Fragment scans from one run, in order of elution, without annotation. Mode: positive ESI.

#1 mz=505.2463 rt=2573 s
69.0705 3 / 72.9444 3 / 81.0703 6 / 86.0969 3 / 95.0858 5 / 98.9185 3 / 148.8648 4 / 148.8704 3 / 173.1331 3 / 183.1166 4 / 191.0587 10 / 203.0759 30 / 227.1795 3 / 241.1582 5 / 243.1341 4 / 267.1738 3 / 269.1895 6 / 285.1840 6 / 315.1945 6 / 324.1686 11 / 340.1633 5 / 352.2622 100 / 353.2655 40 / 358.2727 6 / 396.2519 16 / 407.1721 4 / 487.3175 10 / 505.2460 34

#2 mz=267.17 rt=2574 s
56.9655 24 / 95.0859 8 / 97.9916 29 / 98.9844 14 / 137.0433 21 / 146.0486 32 / 164.0849 11 / 172.0822 7 / 173.0900 27 / 181.0876 19 / 182.0955 26 / 183.1165 15 / 187.1114 6 / 191.1006 11 / 195.0850 18 / 197.0957 96 / 197.1323 6 / 198.0990 11 / 199.1114 9 / 204.0903 30 / 205.1114 9 / 211.1113 19 / 211.1476 9 / 215.1427 34 / 225.1270 19 / 233.1530 6 / 253.1945 7 / 267.1738 100

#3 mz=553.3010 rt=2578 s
69.0705 6 / 72.0814 5 / 86.0969 85 / 108.0445 4 / 119.0491 4 / 136.0755 100 / 137.0789 6 / 199.1802 38 / 200.1834 3 / 204.1380 8 / 219.0536 6 / 227.1749 18 / 249.1593 99 / 250.1628 13 / 277.1541 31 / 299.1384 62 / 300.1420 8 / 317.2219 4 / 327.1330 13 / 367.2009 3 / 506.2522 6 / 507.2537 3

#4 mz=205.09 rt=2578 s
56.9655 3 / 57.0706 7 / 87.0445 4 / 95.0858 11 / 100.9912 4 / 119.0015 6 / 145.0169 12 / 149.0231 100 / 150.0264 6 / 163.0274 16 / 177.0787 4

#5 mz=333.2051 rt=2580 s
109.1013 6 / 147.0801 9 / 155.0852 4 / 157.1009 4 / 169.1007 4 / 171.1163 5 / 181.1007 19 / 183.1164 6 / 195.1164 8 / 197.1321 4 / 199.1113 19 / 209.1320 5 / 211.1477 4 / 213.1269 5 / 225.1633 11 / 227.1788 9 / 229.1946 5 / 241.1944 13 / 251.1788 33 / 252.1821 7 / 253.1944 5 / 269.1892 55 / 270.1927 10 / 287.1998 26 / 288.2031 5 / 297.1840 4 / 315.1946 100 / 316.1979 19

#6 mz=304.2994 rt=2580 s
58.0658 6 / 69.0705 1 / 91.0546 26 / 92.0579 1 / 212.2368 27 / 213.2402 3 / 215.1062 7 / 216.1095 4 / 269.1893 2 / 285.1842 2 / 286.1878 2 / 287.2011 1 / 304.2991 100

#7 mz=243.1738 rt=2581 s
56.9655 4 / 81.0704 4 / 84.9601 9 / 95.0859 6 / 105.0701 3 / 109.1012 4 / 171.0743 5 / 173.0958 100 / 174.0991 11 / 175.0639 16 / 175.0812 13 / 180.0798 18 / 183.1167 4 / 187.1114 10 / 189.0848 4 / 191.0587 4 / 193.0743 5 / 203.0588 31 / 203.0759 54 / 221.0692 8 / 225.1277 3 / 225.1634 8 / 243.1739 85

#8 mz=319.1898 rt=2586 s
154.0746 11 / 189.0906 5 / 215.1062 16 / 253.1580 40 / 254.1614 7 / 259.1686 6 / 259.2050 5 / 267.1738 3 / 268.1814 100 / 269.1533 4 / 269.1847 18 / 283.2048 4 / 284.1763 6 / 301.2155 6

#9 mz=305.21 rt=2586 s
58.0659 25 / 91.0546 100 / 92.0580 9 / 111.1170 3 / 154.0747 10 / 157.0645 5 / 171.0802 4 / 191.0587 3 / 199.1115 17 / 204.0904 4 / 212.2369 99 / 213.1271 4 / 213.2403 21 / 215.1062 3 / 215.1427 19 / 216.1096 8 / 217.1220 5 / 225.1633 5 / 227.1426 12 / 229.1584 8 / 239.1294 6 / 241.1582 7 / 243.1740 11 / 257.1895 10 / 269.1895 44 / 270.1930 8 / 286.1879 3 / 287.2002 13

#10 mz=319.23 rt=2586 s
154.0747 12 / 189.0906 5 / 215.1062 16 / 253.1580 40 / 254.1614 8 / 259.1687 5 / 259.2051 6 / 267.1737 3 / 268.1815 100 / 269.1533 3 / 269.1848 21 / 283.2050 3 / 284.1763 5 / 301.2154 6

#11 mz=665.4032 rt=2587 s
147.0801 3 / 181.1008 5 / 195.1165 3 / 199.1114 3 / 225.1634 5 / 241.1945 4 / 251.1789 19 / 252.1822 3 / 253.1947 4 / 269.1894 20 / 270.1927 3 / 287.1999 11 / 315.1947 100 / 316.1981 16

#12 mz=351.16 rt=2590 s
173.0958 25 / 215.1425 3 / 243.1738 100 / 244.1772 17 / 269.1893 7 / 304.2027 4 / 315.1945 9 / 316.1979 3

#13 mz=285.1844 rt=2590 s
171.0800 3 / 183.0801 5 / 185.0958 3 / 187.1114 4 / 197.0957 12 / 199.1113 16 / 200.1144 2 / 201.1269 3 / 211.1113 7 / 213.1270 10 / 215.1062 32 / 216.1095 6 / 223.1478 2 / 225.1268 27 / 225.1633 9 / 226.1299 4 / 229.1218 6 / 231.1377 2 / 238.1346 3 / 239.1425 7 / 243.1374 4 / 249.1630 2 / 254.1659 10 / 255.1728 3 / 257.1894 3 / 267.1737 45 / 268.1771 9 / 285.1842 100

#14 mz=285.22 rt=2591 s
161.0957 5 / 171.0801 7 / 183.0801 12 / 185.0958 6 / 187.1114 8 / 197.0957 27 / 199.1114 36 / 200.1146 5 / 201.1270 9 / 211.1113 19 / 213.1270 24 / 215.1062 65 / 216.1096 13 / 225.1269 65 / 225.1633 21 / 226.1300 10 / 229.1218 15 / 231.1376 6 / 238.1347 8 / 239.1425 17 / 239.1790 5 / 243.1376 11 / 249.1634 5 / 254.1659 24 / 255.1729 7 / 257.1895 9 / 267.1737 100 / 268.1772 21

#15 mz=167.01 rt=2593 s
84.0118 3 / 84.9601 100 / 93.9844 4 / 102.0221 5 / 102.9704 28 / 105.0386 4 / 107.0857 4 / 110.0576 4 / 111.0206 4 / 120.9808 7 / 121.1011 3 / 124.0868 4 / 125.9861 15 / 143.9965 4 / 146.0859 13 / 149.0230 3 / 149.0958 4

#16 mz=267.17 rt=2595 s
98.9836 4 / 191.0588 6 / 197.0958 13 / 211.1114 6 / 225.1268 6 / 226.1349 12 / 239.1426 8 / 253.1582 100 / 267.1739 38

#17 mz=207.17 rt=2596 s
84.9601 100 / 97.1015 5 / 102.9705 27 / 120.9808 6 / 125.9862 54 / 143.9966 13 / 189.1635 3 / 207.1740 15

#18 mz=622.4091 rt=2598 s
173.0956 4 / 243.1736 100 / 244.1769 12 / 285.1840 13 / 303.1945 3

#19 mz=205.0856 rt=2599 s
57.0706 7 / 87.0445 4 / 95.0859 3 / 100.9913 4 / 119.0016 5 / 145.0170 11 / 149.0231 100 / 150.0264 6 / 163.0274 15 / 177.0789 4

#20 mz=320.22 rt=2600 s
154.0747 4 / 173.0958 11 / 189.0906 5 / 215.1063 19 / 216.1096 6 / 226.1349 3 / 239.1425 4 / 241.1583 5 / 243.1738 86 / 244.1772 15 / 253.1581 48 / 254.1614 25 / 259.1688 6 / 259.2050 16 / 260.2085 6 / 267.1738 7 / 268.1815 100 / 269.1542 4 / 269.1848 60 / 270.1880 6 / 273.1842 6 / 284.1760 6 / 285.1841 19 / 286.1877 3 / 301.2155 4

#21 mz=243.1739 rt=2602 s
173.0956 100 / 174.0989 12 / 187.1113 9 / 243.1736 82

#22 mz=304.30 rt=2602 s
58.0658 4 / 91.0546 19 / 111.1169 3 / 154.0747 27 / 173.0957 43 / 174.0990 18 / 187.1113 5 / 191.0585 4 / 199.1113 5 / 208.1109 8 / 212.2368 19 / 215.1062 19 / 215.1425 10 / 216.1096 13 / 217.1159 14 / 227.1425 5 / 241.1581 4 / 243.1738 100 / 244.1771 82 / 245.1799 7 / 257.1894 4 / 269.1893 17 / 285.1843 6 / 286.1877 6 / 287.2007 4 / 304.2990 74

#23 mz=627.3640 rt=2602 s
243.1739 3 / 307.1659 10 / 325.1766 100 / 326.1799 13

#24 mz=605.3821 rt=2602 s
173.0957 13 / 243.1737 100 / 244.1770 11

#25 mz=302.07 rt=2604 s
173.0957 30 / 187.1114 3 / 215.1062 24 / 227.1425 3 / 241.1582 6 / 242.1660 8 / 243.1736 96 / 253.1581 5 / 267.1737 4 / 268.1815 5 / 283.0594 100 / 283.1682 5 / 284.0627 35 / 285.0651 4 / 285.1841 8

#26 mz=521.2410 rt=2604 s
147.0325 4 / 173.0482 25 / 184.0731 3 / 191.0586 55 / 209.0692 4 / 219.0535 100 / 220.0569 5 / 233.0691 42 / 237.0638 5 / 243.1736 4

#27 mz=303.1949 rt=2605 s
173.0958 33 / 174.0991 4 / 215.1062 18 / 243.1738 100 / 244.1772 17 / 267.1738 3 / 285.1843 7

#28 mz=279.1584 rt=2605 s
57.0705 6 / 149.0229 100 / 150.0261 6 / 191.0584 5 / 208.1107 14 / 217.1160 22 / 243.1735 5

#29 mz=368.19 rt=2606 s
173.0958 9 / 243.1738 100 / 244.1772 17 / 326.1798 8 / 327.0771 11 / 327.1935 5

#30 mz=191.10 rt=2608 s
59.0499 11 / 108.9044 100 / 110.0089 10 / 128.0192 15 / 149.0231 34 / 149.9305 96 / 150.0264 10 / 173.0958 3 / 174.0547 4

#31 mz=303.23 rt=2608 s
173.0958 36 / 174.0991 4 / 215.1062 30 / 216.1096 4 / 243.1738 100 / 244.1772 16 / 285.1843 9

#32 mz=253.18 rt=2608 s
97.1015 4 / 98.9756 7 / 111.0806 3 / 116.9860 5 / 171.0744 6 / 173.0959 3 / 180.0798 48 / 183.1166 4 / 189.0851 100 / 198.0904 9 / 201.0947 9 / 207.1740 31 / 208.1774 4 / 243.1740 11

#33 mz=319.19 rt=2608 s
173.0957 12 / 189.0906 7 / 215.1062 7 / 241.1581 6 / 243.1737 100 / 253.1580 18 / 259.1687 8 / 259.2049 7 / 267.1736 8 / 268.1814 40 / 269.1848 7 / 285.1841 43 / 301.2154 9

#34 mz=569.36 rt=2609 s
199.1113 4 / 225.1269 11 / 227.1791 3 / 247.1478 4 / 255.1738 15 / 265.1581 16 / 267.1737 42 / 268.1772 6 / 283.1686 9 / 285.1842 100 / 286.1875 14

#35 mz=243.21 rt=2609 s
173.0957 100 / 174.0990 10 / 187.1113 8

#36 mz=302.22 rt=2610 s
173.0957 29 / 215.1061 43 / 229.1217 4 / 242.1658 3 / 243.1737 100 / 267.1736 5 / 284.0627 20 / 285.1841 15

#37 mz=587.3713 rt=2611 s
199.1112 5 / 225.1268 9 / 239.1424 4 / 243.1738 4 / 267.1736 18 / 285.1841 100 / 286.1875 16

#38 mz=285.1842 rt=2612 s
171.0800 4 / 183.0801 5 / 185.0960 2 / 187.1113 3 / 197.0957 8 / 199.1113 17 / 200.1145 2 / 201.1269 3 / 211.1113 7 / 212.1201 2 / 213.1269 10 / 215.1062 13 / 216.1095 2 / 225.1269 29 / 226.1300 4 / 229.1219 4 / 231.1376 2 / 237.1635 2 / 238.1345 3 / 239.1426 7 / 241.1581 3 / 243.1375 3 / 243.1741 2 / 254.1659 12 / 255.1734 3 / 267.1737 35 / 268.1771 7 / 285.1842 100

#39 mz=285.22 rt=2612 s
157.0644 4 / 171.0799 12 / 183.0801 13 / 185.0956 6 / 187.1114 5 / 197.0957 18 / 199.1113 44 / 200.1144 5 / 201.1269 11 / 211.1113 16 / 212.1186 3 / 213.1270 28 / 214.1300 5 / 215.1062 38 / 216.1097 6 / 225.1268 70 / 226.1298 12 / 229.1218 13 / 231.1375 5 / 237.1633 4 / 238.1346 8 / 239.1425 16 / 241.1582 7 / 243.1374 8 / 254.1659 34 / 255.1720 8 / 267.1736 100 / 268.1771 19

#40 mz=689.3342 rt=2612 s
98.9756 14 / 116.9860 9 / 143.0187 6 / 144.9805 24 / 158.9962 14 / 173.0957 6 / 243.1737 24 / 244.1769 5 / 267.1737 6 / 285.1839 19 / 286.1867 6 / 327.1254 81 / 328.1284 9 / 339.1258 32 / 341.1406 91 / 342.1443 14 / 345.1357 100 / 346.1390 15 / 353.1407 27 / 354.1446 5 / 357.1356 16 / 359.1515 52 / 360.1554 7 / 369.1358 24 / 387.1467 83 / 388.1496 11 / 401.1613 11 / 405.1570 14

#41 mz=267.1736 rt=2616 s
98.9844 4 / 197.0956 100 / 197.1315 3 / 198.0988 11 / 211.1112 18 / 225.1268 17 / 253.1581 6 / 267.1735 93

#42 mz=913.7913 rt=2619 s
70.0657 3 / 116.0706 10 / 158.0809 5 / 380.3147 7 / 398.3258 20 / 399.3289 3 / 457.3993 100 / 458.4026 17

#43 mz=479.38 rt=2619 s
173.0957 5 / 180.0627 4 / 243.1737 15 / 267.1732 3 / 285.1839 6 / 353.1989 4 / 379.0969 3 / 420.3077 100 / 421.3110 19

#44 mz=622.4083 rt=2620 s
173.0957 5 / 243.1736 100 / 244.1770 11 / 267.1735 5 / 285.1840 64 / 286.1873 9

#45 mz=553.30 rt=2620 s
69.0704 3 / 86.0968 57 / 136.0754 100 / 137.0787 5 / 184.0734 4 / 197.0957 4 / 199.1800 27 / 204.1380 4 / 227.1748 16 / 243.1734 7 / 249.1591 85 / 250.1624 9 / 267.1730 8 / 269.1889 5 / 277.1540 27 / 278.1574 4 / 285.1843 11 / 299.1383 54 / 300.1412 6 / 327.1327 12 / 367.2013 6 / 419.0865 3

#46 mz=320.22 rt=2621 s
95.0858 8 / 109.1013 4 / 135.0803 4 / 137.0958 5 / 173.0594 4 / 173.0957 13 / 189.0905 5 / 215.1062 23 / 225.1268 5 / 229.1219 5 / 231.1375 29 / 241.1582 5 / 243.1378 7 / 243.1738 100 / 244.1771 17 / 251.0827 31 / 259.1686 6 / 259.2050 46 / 260.2084 24 / 267.1736 15 / 268.1806 6 / 276.1012 8 / 279.1140 25 / 283.2050 5 / 285.1841 83 / 286.1875 11 / 301.2154 9 / 302.2189 4

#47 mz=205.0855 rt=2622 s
56.9655 3 / 57.0706 7 / 87.0445 5 / 95.0858 3 / 100.9913 4 / 119.0016 5 / 145.0170 12 / 149.0231 100 / 150.0264 6 / 163.0274 14 / 177.0788 4

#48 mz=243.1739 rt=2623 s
173.0957 100 / 174.0990 10 / 187.1113 8 / 243.1737 75

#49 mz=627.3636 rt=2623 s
285.1842 4 / 297.1765 5 / 307.1659 19 / 325.1761 100 / 326.1796 15 / 417.2995 6

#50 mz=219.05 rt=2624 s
56.9655 6 / 69.0705 3 / 81.0704 4 / 89.0601 9 / 103.0068 10 / 109.1013 8 / 119.0855 4 / 121.0173 4 / 129.0222 12 / 131.0855 4 / 147.0325 57 / 154.9414 8 / 163.0750 8 / 164.0830 10 / 165.0431 11 / 170.0408 5 / 172.9519 6 / 173.0482 40 / 173.1321 4 / 175.0813 7 / 177.0907 56 / 179.0171 4 / 188.0227 12 / 191.0587 100 / 191.1062 5 / 192.0618 5 / 209.0693 8 / 219.0535 19

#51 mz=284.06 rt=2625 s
157.0644 4 / 171.0800 12 / 173.0593 4 / 173.0957 4 / 183.0801 9 / 185.0957 6 / 187.1113 6 / 197.0956 52 / 199.1112 31 / 201.1269 7 / 211.1112 17 / 212.1192 3 / 213.1268 20 / 215.1061 54 / 215.1422 7 / 225.1268 55 / 227.1424 5 / 229.1217 12 / 231.1374 4 / 238.1346 7 / 239.1424 14 / 241.1581 10 / 243.1374 8 / 254.1658 22 / 255.1737 7 / 257.1894 4 / 267.1736 100 / 284.0628 28

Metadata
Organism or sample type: Aspergillus wentii
Acquired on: Q Exactive
Project: FAC-MS A terreus
Tags: FAC-MS
